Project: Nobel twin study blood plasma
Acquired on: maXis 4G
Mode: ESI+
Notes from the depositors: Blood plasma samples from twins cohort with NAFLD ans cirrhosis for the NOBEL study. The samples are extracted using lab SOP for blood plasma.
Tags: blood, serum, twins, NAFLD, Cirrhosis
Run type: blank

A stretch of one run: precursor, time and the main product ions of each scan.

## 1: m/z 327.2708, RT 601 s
77.0043 <286>
117.0340 <303>
199.9902 <143>
243.8926 <161>
280.2290 <155>
284.9122 <140>
299.1181 <158>
299.8586 <152>
317.2492 <196>
327.2700 <1000>

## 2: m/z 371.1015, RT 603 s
95.0172 <330>
131.0925 <198>
239.0422 <87>
265.2422 <89>
313.2895 <191>
331.3033 <1000>
332.3055 <108>
349.3188 <191>
355.0733 <379>
369.2846 <159>

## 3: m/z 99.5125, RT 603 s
79.0006 <239>
80.9629 <143>
83.9971 <127>
87.0063 <245>
88.0058 <675>
89.0027 <347>
96.0091 <223>
97.0107 <1000>
98.0080 <226>

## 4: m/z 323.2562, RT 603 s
119.0844 <128>
137.0587 <1000>
146.0571 <135>
153.0557 <135>
194.0293 <135>
221.1225 <109>
235.1383 <144>
279.9201 <141>
287.1243 <106>
321.2404 <183>

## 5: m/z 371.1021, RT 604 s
75.0284 <179>
77.0042 <161>
99.0619 <231>
285.0056 <169>
331.3030 <1000>
349.3099 <269>
355.0751 <554>
368.2873 <213>
369.1985 <154>
369.2871 <308>

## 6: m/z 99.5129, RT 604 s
74.9721 <56>
76.0178 <102>
87.0048 <172>
87.9695 <83>
88.0033 <413>
90.9482 <104>
96.0060 <165>
97.0094 <1000>
98.0079 <151>

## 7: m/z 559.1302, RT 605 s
89.0015 <103>
121.0995 <124>
123.0814 <101>
170.0420 <114>
225.9395 <127>
227.0473 <160>
292.9970 <95>
436.3050 <99>
448.1175 <97>
559.1367 <1000>

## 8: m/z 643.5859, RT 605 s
121.0133 <214>
137.0104 <423>
138.0097 <437>
153.0030 <972>
167.9753 <237>
171.0144 <582>
407.3395 <260>
408.2960 <400>
411.7988 <256>
643.5867 <1000>

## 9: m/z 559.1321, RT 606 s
116.0795 <50>
121.0296 <53>
181.0816 <62>
197.0784 <63>
223.0636 <68>
226.0471 <55>
293.8988 <53>
426.3291 <65>
556.5204 <62>
559.1324 <1000>

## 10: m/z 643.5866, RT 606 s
121.0137 <455>
132.9788 <223>
137.0120 <518>
138.0059 <309>
153.0006 <563>
158.9809 <214>
171.0165 <1000>
533.8895 <209>
641.5550 <227>
643.5865 <909>

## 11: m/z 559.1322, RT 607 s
170.8948 <71>
227.0420 <64>
227.8575 <70>
247.0222 <67>
268.9955 <62>
281.1479 <62>
299.0565 <73>
313.9018 <70>
325.1280 <77>
559.1307 <1000>

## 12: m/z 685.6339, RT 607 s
121.0117 <265>
122.0161 <279>
171.0170 <1000>
323.2530 <540>
353.2863 <801>
391.2955 <283>
524.4113 <434>
643.5858 <558>
644.5906 <407>
685.6376 <748>

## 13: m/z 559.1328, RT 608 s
85.0917 <126>
121.0300 <171>
211.0899 <115>
211.1510 <112>
223.0646 <131>
246.9315 <112>
373.1079 <129>
374.0537 <119>
391.7159 <119>
559.1286 <1000>

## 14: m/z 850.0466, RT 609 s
184.0761 <114>
245.9393 <260>
312.0270 <78>
368.9838 <88>
563.8466 <105>
636.8860 <89>
676.0071 <81>
795.5317 <105>
808.0023 <1000>
808.9836 <110>

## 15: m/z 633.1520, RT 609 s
137.0116 <381>
155.0165 <534>
155.1592 <424>
171.0122 <483>
179.0695 <441>
278.0024 <381>
354.7788 <364>
407.3023 <1000>
499.0885 <364>
618.6572 <466>

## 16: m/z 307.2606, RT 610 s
121.0292 <126>
179.0739 <84>
218.8698 <93>
221.1101 <91>
223.1057 <98>
249.8796 <91>
277.1471 <103>
305.1477 <241>
305.2522 <1000>
307.2617 <785>

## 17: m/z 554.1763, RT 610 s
223.0658 <900>
225.0449 <387>
265.0230 <206>
355.0728 <397>
371.1045 <1000>
372.1068 <258>
373.0992 <252>
536.9916 <465>
537.9973 <342>
538.5067 <229>

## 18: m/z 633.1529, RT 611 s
118.9985 <256>
155.0156 <203>
171.0128 <197>
207.0295 <186>
307.2609 <474>
407.3022 <291>
483.8581 <165>
580.2843 <186>
631.5481 <326>
633.1520 <1000>

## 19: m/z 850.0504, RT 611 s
164.9570 <181>
181.0378 <174>
184.0736 <540>
309.0964 <203>
355.0673 <170>
411.8901 <152>
423.2527 <177>
502.8510 <152>
675.9737 <315>
807.9995 <1000>

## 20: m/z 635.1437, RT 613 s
102.0686 <194>
137.0089 <212>
271.0843 <179>
337.1709 <231>
341.0395 <161>
374.0981 <194>
473.2855 <161>
632.5666 <293>
633.1522 <754>
635.1411 <1000>

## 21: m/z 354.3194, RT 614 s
75.0255 <88>
101.0436 <103>
230.1414 <166>
243.2229 <94>
313.2947 <281>
314.3027 <100>
331.3060 <1000>
332.2977 <196>
349.3144 <169>
354.3176 <214>

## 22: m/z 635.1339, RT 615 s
173.0120 <180>
184.0722 <272>
251.1593 <148>
312.7709 <168>
407.3025 <145>
410.0952 <142>
631.5427 <145>
632.5474 <188>
633.1585 <499>
635.1382 <1000>

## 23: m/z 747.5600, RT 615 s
113.1328 <156>
143.0156 <166>
197.0626 <176>
239.0898 <126>
385.2745 <1000>
386.2857 <183>
387.2698 <211>
388.2729 <156>
514.9517 <121>
578.5510 <141>

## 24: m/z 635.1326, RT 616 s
154.0029 <263>
251.9600 <223>
258.0232 <223>
407.3024 <227>
529.4168 <211>
539.0748 <223>
632.5506 <239>
633.1490 <1000>
633.4057 <243>
635.1269 <765>

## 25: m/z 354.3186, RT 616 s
117.0728 <134>
131.0879 <141>
147.0862 <228>
295.2871 <108>
313.2950 <273>
314.2961 <187>
331.3033 <1000>
332.3111 <292>
349.3139 <96>
354.3187 <770>

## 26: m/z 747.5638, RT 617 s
132.9938 <287>
143.0165 <338>
184.0723 <162>
266.0627 <162>
277.1295 <156>
385.2767 <1000>
385.3708 <153>
386.2773 <234>
452.8741 <153>
551.6943 <138>

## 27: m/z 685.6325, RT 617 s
121.0150 <276>
137.0091 <692>
171.0124 <458>
323.2637 <319>
353.2869 <1000>
354.2914 <190>
355.2921 <188>
385.2854 <247>
643.5830 <281>
685.6298 <434>

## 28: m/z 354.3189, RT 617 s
77.0070 <156>
95.0177 <76>
125.1278 <71>
147.0865 <144>
313.2916 <350>
314.3031 <65>
331.3026 <1000>
332.3076 <260>
349.3093 <186>
354.3179 <562>

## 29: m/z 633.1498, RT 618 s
111.0791 <165>
155.0168 <231>
171.0160 <663>
285.0084 <168>
305.2501 <326>
312.1754 <168>
407.3153 <209>
609.1242 <176>
631.5534 <637>
633.1411 <1000>

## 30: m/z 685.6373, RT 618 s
121.0132 <434>
137.0095 <416>
153.0067 <398>
171.0105 <638>
353.2840 <1000>
377.1602 <267>
385.2836 <385>
391.3088 <593>
522.9120 <281>
685.6334 <434>

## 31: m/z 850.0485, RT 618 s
101.0579 <53>
125.0013 <82>
184.0759 <183>
212.9167 <57>
245.9369 <71>
498.1269 <53>
516.1680 <71>
808.0031 <1000>
809.0152 <153>
850.0442 <135>

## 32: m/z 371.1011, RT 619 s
77.0064 <216>
95.0162 <453>
131.0886 <177>
266.9980 <123>
281.0474 <128>
285.0082 <144>
331.3028 <1000>
349.3167 <189>
355.0728 <248>
369.2983 <129>

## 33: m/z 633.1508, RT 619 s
97.0116 <156>
153.0017 <373>
155.0197 <213>
171.0127 <210>
266.9964 <201>
305.2445 <201>
373.1028 <194>
408.2977 <268>
631.5452 <299>
633.1414 <1000>

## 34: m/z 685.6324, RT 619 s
121.0121 <477>
137.0080 <447>
145.0149 <321>
153.0010 <532>
353.2834 <1000>
385.2738 <401>
391.3031 <397>
643.5875 <650>
644.5975 <599>
685.6391 <329>

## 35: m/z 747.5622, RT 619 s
121.0673 <115>
143.0117 <268>
184.0719 <174>
189.9486 <115>
315.6770 <145>
385.2750 <1000>
387.2840 <112>
409.1552 <122>
422.7997 <110>
594.4464 <108>

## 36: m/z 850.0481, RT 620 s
98.9852 <80>
117.9583 <89>
166.0569 <84>
184.0745 <119>
241.0579 <83>
245.9335 <83>
340.9227 <95>
807.8719 <89>
808.0063 <1000>
809.0045 <305>

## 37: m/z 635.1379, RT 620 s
153.9981 <172>
191.0773 <180>
193.0795 <184>
197.0831 <176>
261.1124 <184>
307.2608 <225>
408.3034 <205>
631.5675 <229>
632.5575 <410>
633.1585 <1000>

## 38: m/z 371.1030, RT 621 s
95.0155 <289>
233.1448 <75>
285.0080 <119>
286.0158 <69>
331.3038 <1000>
332.3081 <71>
349.3153 <84>
355.0732 <333>
356.0754 <187>
359.2776 <65>

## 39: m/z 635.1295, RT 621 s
119.0005 <157>
137.0072 <282>
153.0006 <153>
171.0072 <361>
267.9917 <153>
400.0255 <173>
409.3015 <192>
632.5560 <208>
633.1529 <577>
635.1359 <1000>

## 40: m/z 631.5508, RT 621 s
137.0098 <595>
153.0015 <506>
155.0247 <333>
171.0136 <649>
225.0502 <411>
285.0118 <423>
356.0725 <357>
407.3016 <595>
408.2955 <405>
631.5496 <1000>

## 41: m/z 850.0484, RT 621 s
184.0782 <147>
429.0916 <109>
431.9487 <126>
494.2873 <116>
520.2908 <111>
523.7127 <133>
525.4117 <161>
675.9739 <121>
807.9986 <1000>
809.0032 <199>

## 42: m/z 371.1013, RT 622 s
77.0064 <114>
91.0585 <96>
95.0157 <245>
119.0531 <100>
313.2944 <134>
331.3049 <1000>
332.3026 <126>
349.3112 <168>
355.0719 <189>
368.2927 <94>

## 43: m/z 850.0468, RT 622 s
184.0724 <105>
210.9178 <85>
212.9234 <96>
246.9231 <86>
248.9194 <79>
309.1326 <77>
319.9278 <90>
808.0013 <1000>
809.0041 <308>
850.0450 <222>

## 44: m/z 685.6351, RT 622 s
137.0087 <288>
153.0015 <201>
155.0191 <233>
353.2852 <456>
354.2783 <166>
385.2787 <285>
391.3037 <292>
643.5881 <561>
644.6021 <314>
685.6368 <1000>

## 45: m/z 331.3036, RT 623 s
75.0253 <292>
77.0024 <220>
113.0794 <106>
117.0724 <250>
121.0713 <108>
147.0837 <148>
295.2853 <197>
313.2915 <239>
314.2990 <156>
331.3037 <1000>

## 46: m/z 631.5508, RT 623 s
85.1002 <233>
125.1334 <228>
153.0005 <437>
171.0115 <572>
285.0158 <246>
355.0675 <372>
357.0677 <302>
407.3023 <595>
428.4034 <233>
631.5501 <1000>

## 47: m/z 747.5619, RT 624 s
143.0129 <235>
179.1043 <47>
184.0719 <83>
197.7741 <48>
381.2451 <53>
385.2749 <1000>
386.2798 <239>
387.2943 <54>
418.3177 <44>
506.3580 <56>

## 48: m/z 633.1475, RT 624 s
137.0087 <199>
138.0105 <134>
153.0006 <155>
171.0166 <186>
181.0846 <173>
305.2438 <152>
407.3022 <407>
409.3242 <139>
631.5475 <289>
633.1456 <1000>

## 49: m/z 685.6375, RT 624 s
121.0140 <881>
137.0079 <972>
143.0173 <384>
155.0184 <365>
189.0217 <355>
353.2924 <815>
354.2852 <531>
385.2708 <536>
391.3064 <512>
685.6281 <1000>

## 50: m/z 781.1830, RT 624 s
124.9963 <111>
184.0730 <1000>
185.0766 <147>
373.1082 <113>
421.2223 <111>
431.1059 <141>
481.2771 <113>
693.9855 <466>
736.0323 <137>
781.1891 <421>

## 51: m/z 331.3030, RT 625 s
75.0256 <439>
77.0059 <376>
79.0151 <160>
99.0615 <226>
113.0811 <286>
117.0730 <258>
207.1280 <181>
309.9050 <202>
313.2950 <718>
331.3056 <1000>

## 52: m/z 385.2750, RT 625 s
85.1014 <92>
123.0431 <82>
143.0138 <1000>
229.0001 <134>
233.1078 <92>
237.1113 <105>
341.1475 <88>
363.2003 <103>
377.2678 <84>
385.2758 <625>

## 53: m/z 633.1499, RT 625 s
137.0122 <123>
171.0156 <240>
172.0198 <111>
223.0595 <127>
224.0700 <212>
305.2478 <197>
407.3022 <140>
408.3065 <281>
631.5546 <292>
633.1539 <1000>

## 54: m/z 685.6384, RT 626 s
121.0132 <287>
137.0094 <293>
171.0159 <224>
323.2481 <301>
353.2867 <1000>
354.2819 <369>
391.3070 <241>
643.5861 <352>
644.5840 <188>
685.6442 <977>

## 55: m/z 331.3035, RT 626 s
75.0264 <144>
77.0040 <129>
95.0172 <247>
96.0147 <109>
117.0717 <187>
124.0905 <70>
131.0908 <155>
147.0872 <109>
313.2892 <456>
331.3038 <1000>

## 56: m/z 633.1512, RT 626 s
123.0412 <209>
155.0191 <165>
171.0099 <200>
176.0064 <153>
285.0070 <147>
357.0753 <162>
407.3007 <265>
408.3085 <262>
444.2410 <144>
633.1547 <1000>

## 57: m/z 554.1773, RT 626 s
223.0626 <585>
225.0390 <518>
285.0050 <394>
297.0856 <448>
299.0597 <403>
355.0717 <900>
356.0717 <339>
371.1002 <1000>
372.1118 <321>
373.1016 <358>

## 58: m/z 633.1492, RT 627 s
89.0609 <145>
171.0162 <205>
223.0565 <214>
226.0443 <193>
307.1489 <148>
407.2841 <208>
538.0926 <148>
570.0049 <163>
631.5421 <202>
633.1550 <1000>

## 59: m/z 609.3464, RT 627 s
149.0505 <151>
223.0652 <122>
277.0021 <108>
355.0923 <126>
371.0939 <176>
402.2354 <142>
408.1254 <144>
441.2190 <119>
607.2847 <135>
609.3524 <1000>

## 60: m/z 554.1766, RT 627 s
207.0293 <283>
223.0639 <754>
225.0403 <381>
226.0454 <286>
281.0533 <310>
299.0602 <497>
355.0704 <680>
371.1008 <1000>
372.1022 <698>
537.9813 <288>

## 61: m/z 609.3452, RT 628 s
102.0598 <100>
153.0168 <85>
187.0003 <81>
206.0450 <81>
267.9942 <81>
279.0927 <105>
280.7661 <100>
331.3081 <93>
531.3113 <85>
609.3457 <1000>

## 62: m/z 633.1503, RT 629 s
124.0790 <88>
137.0140 <81>
153.0027 <81>
225.0605 <142>
298.0921 <80>
305.2488 <150>
358.0679 <94>
407.3020 <188>
631.5609 <115>
633.1493 <1000>

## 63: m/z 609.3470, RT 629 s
167.0636 <119>
223.0696 <105>
225.0361 <87>
355.0664 <130>
357.0608 <92>
372.1110 <107>
445.1339 <109>
586.7236 <94>
607.3337 <136>
609.3484 <1000>

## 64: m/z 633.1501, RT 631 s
118.9963 <129>
171.0328 <92>
269.0030 <96>
305.2488 <182>
371.1106 <94>
447.1115 <100>
530.9628 <81>
631.3096 <115>
631.5439 <86>
633.1553 <1000>

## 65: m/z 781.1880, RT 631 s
124.9965 <239>
184.0733 <1000>
209.0791 <170>
299.0615 <269>
503.1155 <180>
557.4138 <201>
693.9814 <249>
694.0137 <223>
736.0483 <155>
781.1945 <300>

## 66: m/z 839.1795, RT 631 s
184.0744 <520>
193.1167 <275>
223.0678 <280>
285.0088 <290>
356.0644 <640>
371.1032 <375>
607.4402 <270>
653.6121 <285>
837.5511 <470>
839.1721 <1000>

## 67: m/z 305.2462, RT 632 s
80.9508 <103>
153.9361 <181>
174.9558 <103>
176.9523 <115>
241.9245 <109>
255.9090 <112>
265.8877 <143>
285.2754 <128>
290.2604 <125>
305.2435 <1000>

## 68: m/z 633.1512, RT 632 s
137.0117 <157>
305.2434 <235>
306.2499 <347>
311.2490 <132>
357.0674 <154>
360.0626 <129>
372.1048 <143>
407.2935 <196>
631.3420 <204>
633.1525 <1000>

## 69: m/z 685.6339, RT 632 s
121.0160 <122>
137.0087 <171>
171.0137 <516>
353.2865 <1000>
354.2915 <308>
391.3005 <229>
522.9079 <146>
643.5829 <608>
644.5837 <171>
685.6331 <411>

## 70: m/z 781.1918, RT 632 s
86.0950 <182>
125.0030 <115>
155.0682 <129>
184.0732 <1000>
185.0867 <115>
360.0414 <139>
445.1172 <117>
693.9891 <225>
778.1940 <111>
781.2010 <486>

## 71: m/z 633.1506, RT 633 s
133.0847 <151>
137.1270 <115>
171.0112 <124>
287.0792 <117>
299.0641 <120>
305.2497 <142>
331.9942 <117>
357.0524 <177>
372.1157 <113>
633.1497 <1000>

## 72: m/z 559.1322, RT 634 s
223.0649 <28>
268.9930 <31>
301.7197 <23>
356.0666 <33>
357.0713 <27>
371.0993 <32>
373.0663 <22>
373.1120 <37>
557.2958 <32>
559.1309 <1000>

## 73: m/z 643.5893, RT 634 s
118.9982 <529>
121.0129 <493>
122.0155 <262>
153.0056 <640>
155.0202 <405>
171.0146 <586>
391.3029 <382>
392.3137 <342>
484.1144 <222>
643.5841 <1000>

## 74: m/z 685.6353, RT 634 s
137.0088 <328>
153.0050 <346>
153.0563 <150>
171.0143 <649>
353.2885 <1000>
354.2865 <248>
355.0750 <188>
391.3057 <239>
643.5897 <438>
644.5898 <317>

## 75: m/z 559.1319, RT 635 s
111.0804 <17>
119.9136 <17>
121.1017 <19>
225.0592 <35>
267.0115 <22>
357.0652 <21>
371.0985 <19>
373.0932 <46>
374.0870 <18>
559.1309 <1000>

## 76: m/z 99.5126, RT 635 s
84.9947 <52>
87.0040 <136>
88.0037 <366>
89.0023 <49>
92.0072 <60>
93.0021 <66>
96.0111 <75>
97.0100 <1000>

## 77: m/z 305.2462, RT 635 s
80.9426 <92>
122.0946 <111>
159.0557 <109>
186.0841 <133>
219.9886 <95>
240.8755 <98>
262.9720 <106>
281.8953 <90>
292.9124 <114>
305.2484 <1000>

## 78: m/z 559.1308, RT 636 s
225.0491 <39>
226.0406 <21>
227.0448 <36>
238.1436 <24>
298.0887 <25>
357.0754 <21>
371.1015 <22>
373.0991 <36>
374.9882 <25>
559.1321 <1000>

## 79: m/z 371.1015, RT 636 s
77.0064 <254>
95.0166 <500>
99.0615 <152>
107.0512 <194>
266.9985 <377>
331.3020 <1000>
349.3125 <258>
355.0705 <522>
356.0749 <252>
357.0639 <165>

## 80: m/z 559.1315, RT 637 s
90.9713 <35>
91.0595 <34>
225.0619 <52>
287.0044 <65>
299.0872 <34>
300.0627 <31>
373.1037 <54>
375.1030 <33>
382.4657 <29>
559.1309 <1000>

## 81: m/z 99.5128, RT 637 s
78.9996 <70>
80.9740 <46>
88.0045 <451>
96.0096 <41>
97.0098 <1000>

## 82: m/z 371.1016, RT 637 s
77.0064 <170>
95.0164 <258>
113.0782 <113>
117.0717 <103>
147.0849 <129>
285.0112 <258>
313.2926 <168>
331.3062 <1000>
349.3140 <118>
355.0759 <291>

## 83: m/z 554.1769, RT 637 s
223.0642 <610>
225.0427 <542>
226.0455 <345>
266.9992 <315>
285.0152 <373>
299.0605 <303>
355.0723 <376>
357.0675 <247>
371.1033 <1000>
536.9983 <197>

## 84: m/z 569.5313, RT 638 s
77.0067 <67>
101.0416 <58>
243.2297 <58>
312.3026 <58>
317.2500 <184>
354.0477 <61>
536.9975 <73>
566.3417 <113>
567.3571 <60>
569.5345 <1000>

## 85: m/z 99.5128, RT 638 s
79.0028 <89>
87.0051 <56>
88.0055 <288>
88.0223 <99>
89.0030 <412>
97.0092 <1000>
98.0051 <171>

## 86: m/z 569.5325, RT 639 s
95.0805 <81>
109.1012 <63>
212.1417 <44>
313.2889 <45>
317.2526 <177>
339.2101 <44>
537.0021 <53>
566.3353 <71>
567.3117 <55>
569.5333 <1000>

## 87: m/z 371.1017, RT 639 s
77.0053 <267>
95.0144 <415>
119.0510 <215>
225.0419 <195>
266.9973 <188>
268.9787 <197>
285.0075 <408>
303.0187 <197>
331.3065 <1000>
355.0724 <696>

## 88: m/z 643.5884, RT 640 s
118.9958 <408>
121.0128 <305>
137.0083 <713>
137.0635 <386>
139.0054 <422>
153.0042 <448>
155.0159 <390>
171.0156 <1000>
391.3044 <816>
643.5869 <794>

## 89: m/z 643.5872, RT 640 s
121.0139 <310>
137.0102 <265>
145.0749 <85>
153.0048 <275>
161.0484 <85>
171.0120 <194>
391.3077 <176>
393.3000 <90>
641.3347 <138>
643.5870 <1000>

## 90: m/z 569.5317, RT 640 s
77.0054 <126>
95.0846 <276>
152.1205 <129>
191.1065 <135>
297.1713 <135>
306.8722 <170>
496.2009 <138>
536.2342 <150>
567.2684 <150>
569.5341 <1000>

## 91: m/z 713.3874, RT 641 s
153.0084 <361>
211.0897 <278>
389.1943 <390>
463.2295 <278>
524.9163 <371>
525.4059 <444>
525.9099 <371>
624.3241 <1000>
711.1622 <342>
713.3976 <688>

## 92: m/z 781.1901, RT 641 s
125.0022 <96>
184.0734 <1000>
301.0618 <109>
389.2000 <80>
583.2487 <89>
656.9061 <91>
693.9860 <109>
694.9810 <94>
779.1968 <88>
781.1867 <463>

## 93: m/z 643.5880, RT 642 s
121.0137 <422>
137.0064 <384>
153.0031 <692>
155.0220 <474>
171.0143 <623>
389.7008 <187>
391.2991 <398>
568.2533 <187>
641.3295 <266>
643.5853 <1000>

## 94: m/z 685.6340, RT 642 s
121.0123 <758>
137.0096 <449>
155.0191 <480>
171.0145 <641>
353.2854 <855>
524.4161 <410>
525.4243 <367>
643.5898 <375>
645.5994 <422>
685.6356 <1000>

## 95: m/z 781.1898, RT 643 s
102.0691 <106>
123.0440 <149>
153.0581 <98>
184.0739 <1000>
195.1033 <96>
299.0672 <157>
475.2166 <122>
693.9919 <228>
694.9784 <100>
781.1819 <670>

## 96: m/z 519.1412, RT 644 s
149.0417 <347>
224.0726 <225>
242.2456 <221>
281.0471 <284>
299.0582 <1000>
344.9790 <441>
394.6668 <297>
415.0399 <248>
416.0435 <333>
504.1026 <284>

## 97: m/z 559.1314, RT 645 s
223.0628 <25>
225.0595 <21>
227.0421 <19>
268.9987 <22>
285.0085 <17>
301.0578 <33>
357.0684 <16>
372.1048 <31>
373.0983 <86>
559.1320 <1000>

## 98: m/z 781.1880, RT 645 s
89.0548 <91>
184.0735 <1000>
235.7996 <103>
267.0102 <131>
355.0748 <86>
435.2982 <83>
446.1260 <81>
471.8032 <81>
694.0000 <253>
781.1924 <506>

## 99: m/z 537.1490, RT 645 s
223.0621 <615>
225.0433 <850>
266.9988 <280>
285.0076 <479>
299.0627 <495>
355.0704 <1000>
356.0697 <413>
357.0706 <297>
371.1027 <927>
372.1035 <437>

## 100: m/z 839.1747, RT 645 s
184.0739 <1000>
207.0336 <242>
225.0401 <220>
283.0385 <229>
297.0863 <353>
510.5864 <211>
616.1263 <242>
836.6429 <242>
836.6704 <269>
839.1760 <952>

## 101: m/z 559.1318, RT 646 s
223.0658 <10>
225.0617 <14>
226.0439 <10>
227.0440 <10>
301.0588 <15>
357.0733 <13>
372.1024 <15>
373.0981 <41>
374.0936 <16>
559.1309 <1000>

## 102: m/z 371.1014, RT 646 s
77.0048 <164>
95.0161 <205>
267.9980 <133>
268.9789 <180>
285.0111 <957>
286.0120 <165>
331.3040 <658>
355.0688 <1000>
356.0728 <475>
357.0698 <341>

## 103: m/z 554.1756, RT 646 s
223.0643 <677>
224.0657 <204>
225.0432 <459>
285.0099 <289>
299.0622 <501>
355.0687 <570>
356.0704 <191>
371.1033 <1000>
372.1020 <347>
373.1008 <311>

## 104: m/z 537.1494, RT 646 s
207.0337 <274>
223.0632 <769>
225.0437 <1000>
266.9994 <518>
285.0100 <667>
299.0620 <330>
355.0716 <995>
356.0680 <372>
371.1002 <883>
372.1030 <528>

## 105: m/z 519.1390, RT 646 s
137.0109 <240>
167.0553 <247>
221.1534 <169>
225.0442 <226>
281.0510 <172>
299.0596 <1000>
300.0586 <493>
301.0647 <243>
415.0523 <199>
503.1122 <209>

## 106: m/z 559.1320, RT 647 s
223.0626 <18>
224.0660 <17>
225.0413 <15>
225.0638 <19>
299.0721 <13>
357.0725 <15>
373.1024 <39>
374.1000 <14>
375.0956 <18>
559.1325 <1000>

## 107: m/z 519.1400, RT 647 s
149.0480 <236>
169.0560 <115>
281.0514 <190>
299.0610 <1000>
300.0576 <250>
301.0619 <128>
359.0277 <140>
360.0379 <170>
415.0445 <160>
505.1071 <123>

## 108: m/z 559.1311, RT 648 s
223.0635 <30>
224.0668 <12>
225.0589 <23>
227.0422 <11>
356.0674 <10>
357.0685 <15>
372.1020 <14>
373.0990 <41>
374.1007 <11>
559.1320 <1000>

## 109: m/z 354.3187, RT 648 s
75.0255 <93>
77.0067 <87>
95.0163 <116>
113.0781 <185>
131.0884 <144>
147.0825 <164>
313.2921 <307>
331.3039 <1000>
332.3058 <309>
354.3213 <432>

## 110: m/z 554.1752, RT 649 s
207.0321 <158>
223.0638 <772>
225.0429 <512>
285.0097 <247>
299.0626 <342>
355.0709 <345>
357.0684 <168>
371.1011 <1000>
372.1036 <399>
373.0985 <243>

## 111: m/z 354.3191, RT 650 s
75.0247 <89>
77.0061 <100>
131.0889 <157>
147.0828 <108>
313.2943 <334>
331.3028 <1000>
332.3079 <103>
333.3077 <145>
349.3134 <137>
354.3220 <390>

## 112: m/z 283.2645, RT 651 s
83.0489 <273>
95.0858 <313>
97.0676 <242>
101.0572 <551>
115.0769 <449>
207.2191 <269>
228.8936 <304>
251.9082 <361>
261.8965 <1000>
279.9058 <348>

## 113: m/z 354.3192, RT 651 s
75.0262 <122>
95.0166 <150>
115.9660 <105>
117.0701 <151>
131.0906 <138>
313.2942 <394>
331.3032 <1000>
332.3066 <293>
333.3117 <126>
354.3164 <550>

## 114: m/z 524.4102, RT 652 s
331.2947 <786>
337.0832 <240>
350.3165 <256>
366.7708 <269>
369.7777 <328>
377.2749 <542>
521.3094 <866>
522.3066 <315>
522.6069 <1000>
524.4160 <277>

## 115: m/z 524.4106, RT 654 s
75.0270 <214>
113.0315 <205>
239.0172 <236>
377.2769 <409>
379.2709 <250>
504.2956 <327>
521.3106 <1000>
522.2557 <232>
522.6013 <864>
524.4155 <577>

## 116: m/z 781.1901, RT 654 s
94.0022 <55>
133.0881 <75>
184.0730 <1000>
299.0668 <74>
371.0993 <62>
373.1075 <103>
430.0764 <63>
693.9929 <77>
779.5154 <57>
781.1870 <396>

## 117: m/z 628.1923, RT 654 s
225.0418 <246>
229.0892 <194>
267.1190 <231>
297.0796 <362>
299.0592 <205>
355.0724 <239>
371.1008 <1000>
372.1148 <276>
373.0951 <381>
625.3116 <317>

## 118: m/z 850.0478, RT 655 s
123.0781 <84>
184.0742 <279>
355.0689 <77>
446.1189 <60>
524.4150 <63>
531.6570 <59>
655.9747 <77>
675.9880 <87>
808.0007 <1000>
809.0150 <202>
